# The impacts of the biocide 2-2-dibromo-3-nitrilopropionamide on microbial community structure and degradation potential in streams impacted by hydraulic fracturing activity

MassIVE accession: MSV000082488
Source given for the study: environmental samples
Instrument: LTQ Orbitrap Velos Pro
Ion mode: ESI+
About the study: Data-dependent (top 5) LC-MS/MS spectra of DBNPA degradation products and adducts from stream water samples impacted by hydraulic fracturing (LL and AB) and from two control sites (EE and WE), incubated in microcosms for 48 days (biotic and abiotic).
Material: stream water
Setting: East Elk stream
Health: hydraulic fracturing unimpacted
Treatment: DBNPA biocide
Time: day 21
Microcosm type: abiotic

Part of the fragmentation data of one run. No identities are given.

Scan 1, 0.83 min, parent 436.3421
[
391.285 (1.000)
337.231 (0.316)
324.914 (0.163)
336.227 (0.134)
322.916 (0.126)
120.024 (0.105)
337.970 (0.104)
418.325 (0.098)
227.195 (0.093)
196.855 (0.067)
239.822 (0.066)
277.888 (0.065)
155.108 (0.064)
149.835 (0.061)
178.954 (0.061)
182.098 (0.059)
195.942 (0.058)
300.945 (0.058)
162.981 (0.058)
369.662 (0.057)
389.815 (0.057)
369.681 (0.054)
129.038 (0.053)
]

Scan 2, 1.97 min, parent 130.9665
[
112.956 (1.000)
130.966 (0.625)
120.024 (0.088)
89.940 (0.031)
98.047 (0.020)
]

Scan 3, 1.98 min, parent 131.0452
[
112.956 (1.000)
120.024 (0.135)
98.048 (0.029)
89.940 (0.026)
]

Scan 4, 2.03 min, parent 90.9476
[
88.004 (1.000)
78.999 (0.978)
88.582 (0.561)
60.448 (0.476)
89.421 (0.462)
77.927 (0.440)
81.789 (0.421)
87.510 (0.414)
69.686 (0.411)
76.348 (0.400)
65.520 (0.395)
51.479 (0.387)
56.138 (0.385)
62.860 (0.379)
66.422 (0.376)
50.586 (0.369)
81.246 (0.368)
68.835 (0.352)
]

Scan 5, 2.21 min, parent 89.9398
[
77.999 (1.000)
87.004 (0.638)
82.996 (0.403)
68.993 (0.075)
72.045 (0.050)
51.037 (0.049)
72.942 (0.047)
83.093 (0.044)
71.077 (0.040)
54.078 (0.038)
50.927 (0.036)
68.916 (0.036)
81.868 (0.036)
72.886 (0.032)
61.028 (0.032)
65.932 (0.031)
]

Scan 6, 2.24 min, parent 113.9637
[
72.937 (1.000)
105.935 (0.763)
87.055 (0.754)
72.081 (0.702)
96.080 (0.550)
96.056 (0.444)
63.065 (0.403)
74.047 (0.377)
79.909 (0.369)
91.955 (0.367)
73.924 (0.323)
52.051 (0.297)
54.985 (0.286)
64.903 (0.260)
]

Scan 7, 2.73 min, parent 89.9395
[
77.999 (1.000)
87.004 (0.684)
82.997 (0.620)
68.994 (0.128)
72.044 (0.087)
63.887 (0.048)
87.862 (0.044)
53.951 (0.041)
64.017 (0.039)
51.066 (0.038)
]

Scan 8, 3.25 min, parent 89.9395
[
77.999 (1.000)
87.004 (0.787)
82.997 (0.558)
68.993 (0.090)
80.906 (0.043)
62.966 (0.034)
]

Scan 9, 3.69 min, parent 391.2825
[
347.973 (1.000)
149.024 (0.158)
279.029 (0.130)
346.989 (0.126)
279.159 (0.110)
347.025 (0.070)
317.961 (0.067)
306.076 (0.059)
365.982 (0.059)
120.024 (0.054)
275.988 (0.049)
335.973 (0.037)
319.978 (0.035)
372.804 (0.032)
167.034 (0.032)
337.988 (0.027)
372.901 (0.025)
362.958 (0.022)
]

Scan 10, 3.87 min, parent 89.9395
[
77.999 (1.000)
87.004 (0.482)
82.997 (0.306)
68.993 (0.072)
72.044 (0.058)
65.978 (0.037)
]

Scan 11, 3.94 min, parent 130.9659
[
112.956 (1.000)
130.967 (0.599)
120.024 (0.293)
89.940 (0.056)
98.048 (0.022)
105.935 (0.020)
]

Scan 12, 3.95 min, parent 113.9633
[
87.055 (1.000)
105.935 (0.444)
72.937 (0.439)
87.119 (0.367)
96.055 (0.334)
84.053 (0.284)
91.925 (0.258)
101.005 (0.256)
70.077 (0.250)
51.063 (0.244)
68.033 (0.241)
66.094 (0.234)
]

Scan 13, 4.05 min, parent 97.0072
[
78.997 (1.000)
97.008 (0.175)
79.099 (0.034)
51.049 (0.031)
]

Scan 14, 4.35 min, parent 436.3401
[
391.285 (1.000)
337.232 (0.348)
392.839 (0.176)
418.326 (0.166)
336.228 (0.141)
337.972 (0.119)
226.192 (0.105)
322.915 (0.068)
324.912 (0.056)
389.852 (0.048)
227.195 (0.045)
251.117 (0.043)
283.102 (0.038)
283.011 (0.035)
248.115 (0.034)
235.204 (0.034)
336.250 (0.034)
371.050 (0.033)
410.032 (0.033)
354.760 (0.032)
136.882 (0.031)
]

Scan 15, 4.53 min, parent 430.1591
[
385.103 (1.000)
384.766 (0.157)
368.077 (0.114)
320.919 (0.105)
318.923 (0.071)
402.776 (0.069)
342.019 (0.044)
385.775 (0.025)
208.955 (0.023)
]

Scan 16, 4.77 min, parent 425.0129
[
406.836 (1.000)
344.938 (0.749)
173.047 (0.612)
345.934 (0.388)
326.928 (0.377)
406.894 (0.307)
171.049 (0.284)
407.891 (0.198)
327.924 (0.163)
246.264 (0.072)
340.924 (0.065)
145.916 (0.064)
243.776 (0.063)
156.046 (0.060)
]

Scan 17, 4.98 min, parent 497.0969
[
469.039 (1.000)
451.028 (0.345)
468.035 (0.164)
470.041 (0.135)
426.033 (0.099)
450.025 (0.064)
]

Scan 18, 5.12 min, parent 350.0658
[
322.034 (1.000)
350.066 (0.713)
304.024 (0.150)
340.045 (0.023)
]

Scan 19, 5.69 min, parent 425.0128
[
406.836 (1.000)
345.934 (0.852)
344.938 (0.677)
326.927 (0.519)
327.924 (0.504)
173.047 (0.488)
407.891 (0.367)
406.894 (0.348)
407.087 (0.258)
171.049 (0.203)
298.032 (0.086)
186.923 (0.076)
203.064 (0.062)
280.780 (0.060)
]

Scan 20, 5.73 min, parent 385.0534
[
368.076 (1.000)
367.092 (0.282)
350.066 (0.235)
367.065 (0.045)
349.083 (0.038)
366.061 (0.032)
367.188 (0.032)
366.203 (0.025)
322.035 (0.023)
]

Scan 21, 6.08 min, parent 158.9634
[
158.963 (1.000)
140.953 (0.973)
120.024 (0.479)
106.992 (0.057)
116.976 (0.037)
118.008 (0.028)
140.107 (0.023)
]

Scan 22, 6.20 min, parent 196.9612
[
180.040 (1.000)
98.984 (0.467)
120.024 (0.292)
154.061 (0.092)
137.035 (0.071)
177.920 (0.028)
136.051 (0.026)
158.963 (0.024)
168.920 (0.023)
191.974 (0.020)
]

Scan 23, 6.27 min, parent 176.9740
[
158.951 (1.000)
120.024 (0.348)
121.101 (0.094)
149.023 (0.067)
159.117 (0.036)
107.086 (0.035)
159.081 (0.028)
158.154 (0.027)
149.133 (0.023)
149.014 (0.023)
135.117 (0.020)
]

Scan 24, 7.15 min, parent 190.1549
[
120.024 (1.000)
146.961 (0.509)
168.981 (0.203)
148.909 (0.156)
180.983 (0.153)
146.003 (0.152)
161.961 (0.137)
145.977 (0.135)
128.107 (0.124)
167.982 (0.115)
172.133 (0.081)
130.008 (0.080)
138.034 (0.079)
146.039 (0.079)
172.965 (0.077)
178.921 (0.071)
163.988 (0.069)
119.975 (0.063)
160.941 (0.063)
172.018 (0.061)
187.983 (0.061)
166.920 (0.060)
171.958 (0.057)
155.000 (0.043)
119.951 (0.043)
172.986 (0.043)
120.055 (0.043)
181.970 (0.042)
143.067 (0.039)
150.115 (0.039)
171.946 (0.039)
79.998 (0.036)
107.868 (0.036)
146.998 (0.035)
172.098 (0.035)
51.949 (0.033)
]

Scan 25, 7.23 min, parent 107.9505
[
89.940 (1.000)
78.997 (0.052)
79.054 (0.037)
90.019 (0.036)
91.054 (0.024)
60.056 (0.023)
58.016 (0.023)
96.977 (0.023)
64.053 (0.021)
70.886 (0.020)
]

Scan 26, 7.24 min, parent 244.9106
[
165.992 (1.000)
163.994 (0.950)
226.923 (0.180)
85.076 (0.160)
224.985 (0.116)
120.024 (0.102)
200.983 (0.094)
190.999 (0.093)
172.988 (0.080)
227.884 (0.070)
201.032 (0.054)
242.996 (0.052)
196.930 (0.036)
224.925 (0.024)
227.973 (0.021)
242.936 (0.021)
]

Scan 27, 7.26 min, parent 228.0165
[
210.168 (1.000)
120.024 (0.607)
209.165 (0.497)
209.925 (0.074)
100.112 (0.056)
169.930 (0.039)
117.139 (0.028)
101.115 (0.025)
183.981 (0.023)
138.035 (0.023)
]

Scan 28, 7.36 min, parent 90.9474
[
78.999 (1.000)
88.004 (0.996)
83.997 (0.243)
89.002 (0.200)
79.997 (0.145)
81.106 (0.096)
80.048 (0.085)
61.949 (0.072)
]

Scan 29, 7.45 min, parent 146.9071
[
120.024 (1.000)
129.013 (0.109)
118.913 (0.093)
138.034 (0.075)
119.951 (0.074)
130.050 (0.065)
118.943 (0.064)
128.951 (0.051)
118.992 (0.049)
130.075 (0.047)
144.074 (0.039)
129.004 (0.038)
84.093 (0.036)
81.003 (0.034)
87.121 (0.032)
51.067 (0.031)
]

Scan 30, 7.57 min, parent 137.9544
[
120.024 (1.000)
137.953 (0.699)
128.948 (0.274)
111.055 (0.172)
110.060 (0.155)
127.994 (0.148)
109.052 (0.090)
119.944 (0.062)
119.987 (0.056)
120.928 (0.054)
102.985 (0.053)
58.029 (0.048)
113.964 (0.047)
119.968 (0.043)
109.969 (0.039)
120.003 (0.035)
125.124 (0.032)
92.928 (0.032)
77.021 (0.030)
66.951 (0.029)
]

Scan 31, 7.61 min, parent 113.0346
[
105.935 (1.000)
89.101 (0.851)
73.002 (0.737)
]

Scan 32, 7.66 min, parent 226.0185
[
120.024 (1.000)
105.034 (0.271)
147.044 (0.238)
154.967 (0.207)
206.974 (0.202)
170.914 (0.193)
153.877 (0.174)
179.914 (0.158)
183.922 (0.122)
207.917 (0.117)
169.906 (0.104)
208.097 (0.090)
197.925 (0.088)
198.954 (0.068)
187.917 (0.068)
180.923 (0.065)
120.056 (0.064)
207.978 (0.063)
119.951 (0.058)
207.992 (0.058)
102.985 (0.057)
198.909 (0.055)
119.975 (0.053)
171.922 (0.052)
181.873 (0.051)
138.034 (0.046)
138.927 (0.044)
112.897 (0.044)
180.050 (0.042)
180.823 (0.041)
221.922 (0.040)
58.939 (0.037)
]

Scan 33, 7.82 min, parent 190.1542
[
120.024 (1.000)
128.107 (0.979)
146.961 (0.710)
168.925 (0.464)
168.981 (0.423)
167.982 (0.376)
145.977 (0.370)
178.921 (0.356)
163.988 (0.341)
180.983 (0.259)
172.133 (0.228)
160.941 (0.151)
148.909 (0.146)
181.972 (0.141)
171.957 (0.124)
161.961 (0.111)
146.003 (0.108)
172.965 (0.105)
171.864 (0.091)
143.951 (0.087)
102.985 (0.080)
128.950 (0.076)
172.923 (0.075)
95.056 (0.072)
169.952 (0.071)
55.936 (0.065)
177.912 (0.064)
176.986 (0.061)
180.969 (0.061)
172.039 (0.061)
177.988 (0.060)
138.035 (0.056)
117.881 (0.055)
176.025 (0.051)
53.056 (0.048)
105.085 (0.048)
]

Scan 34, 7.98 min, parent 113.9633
[
102.985 (1.000)
86.060 (0.668)
72.937 (0.627)
69.082 (0.441)
78.048 (0.378)
61.977 (0.330)
]

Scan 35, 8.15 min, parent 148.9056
[
120.024 (1.000)
102.985 (0.272)
130.966 (0.186)
121.008 (0.159)
136.955 (0.117)
104.988 (0.114)
131.049 (0.108)
132.994 (0.101)
122.998 (0.094)
121.028 (0.082)
120.965 (0.081)
119.954 (0.074)
120.911 (0.070)
123.946 (0.070)
60.077 (0.067)
65.053 (0.065)
71.105 (0.064)
118.994 (0.063)
122.075 (0.061)
98.049 (0.058)
135.091 (0.058)
51.064 (0.051)
]

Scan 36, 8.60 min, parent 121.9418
[
120.024 (1.000)
104.009 (0.115)
95.060 (0.072)
105.935 (0.061)
119.975 (0.056)
71.996 (0.035)
74.973 (0.034)
109.080 (0.034)
52.917 (0.032)
64.982 (0.031)
114.129 (0.031)
113.938 (0.030)
83.074 (0.029)
76.057 (0.028)
77.066 (0.028)
56.012 (0.027)
66.965 (0.027)
]

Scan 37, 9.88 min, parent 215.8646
[
197.136 (1.000)
136.947 (0.890)
197.972 (0.397)
107.944 (0.241)
135.939 (0.230)
117.971 (0.147)
126.971 (0.143)
120.024 (0.091)
179.962 (0.058)
188.972 (0.057)
169.977 (0.048)
197.901 (0.045)
197.855 (0.037)
171.956 (0.037)
87.100 (0.035)
99.960 (0.031)
86.096 (0.031)
198.138 (0.026)
131.950 (0.022)
151.967 (0.022)
169.142 (0.021)
]

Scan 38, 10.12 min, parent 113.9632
[
87.055 (1.000)
105.935 (0.777)
72.937 (0.725)
72.081 (0.587)
79.054 (0.579)
64.912 (0.477)
89.123 (0.471)
]

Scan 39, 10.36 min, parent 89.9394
[
77.999 (1.000)
87.004 (0.635)
82.996 (0.527)
88.004 (0.383)
78.999 (0.339)
83.997 (0.118)
72.044 (0.094)
68.993 (0.085)
56.054 (0.060)
]

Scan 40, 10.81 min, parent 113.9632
[
105.935 (1.000)
86.060 (0.973)
86.046 (0.886)
73.940 (0.818)
64.907 (0.808)
63.061 (0.789)
71.905 (0.732)
59.904 (0.717)
100.964 (0.703)
84.887 (0.703)
79.976 (0.658)
98.089 (0.646)
59.015 (0.635)
]
